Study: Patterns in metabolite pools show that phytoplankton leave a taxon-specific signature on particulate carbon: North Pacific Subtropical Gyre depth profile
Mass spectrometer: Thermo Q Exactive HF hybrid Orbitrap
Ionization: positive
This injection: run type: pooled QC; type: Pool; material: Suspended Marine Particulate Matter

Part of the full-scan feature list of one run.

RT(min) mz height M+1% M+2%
0.93 151.097 3.0e5 - -
0.93 192.062 2.1e5 - -
0.93 189.005 1.8e5 - -
0.93 186.055 1.8e5 - -
0.93 154.072 1.7e5 - -
0.93 236.009 1.6e5 - -
0.93 189.053 1.4e5 - -
0.93 204.066 1.3e5 - -
0.93 261.058 1.2e5 - -
0.93 267.962 1.1e5 - -
0.93 110.035 1.1e5 - -
0.93 113.035 1.1e5 - -
0.93 219.071 1.0e5 - -
0.93 270.958 1.0e5 - -
0.93 175.036 9.9e4 - -
0.93 269.959 9.3e4 - -
0.93 238.042 8.9e4 - -
0.93 313.052 8.6e4 - -
0.93 184.980 8.3e4 - -
0.93 200.121 7.9e4 - -
0.93 182.030 7.7e4 - -
0.93 198.063 7.2e4 - -
0.93 151.049 7.2e4 - -
0.93 194.041 7.2e4 - -
0.93 232.061 7.0e4 - -
0.93 107.550 7.0e4 - -
0.93 186.149 6.2e4 - -
0.93 217.155 5.5e4 - -
0.93 252.887 4.9e4 - -
0.93 277.990 4.6e4 - -
0.93 223.057 4.3e4 - -
0.93 312.843 3.9e4 - -
0.94 224.078 3.3e5 - -
0.94 246.060 7.4e4 - -
0.94 237.637 7.3e4 - -
0.94 168.052 5.6e4 - -
0.94 241.068 5.2e4 - -
0.94 288.851 5.0e4 - -
0.94 129.979 4.4e4 - -
0.94 142.010 4.1e4 - -
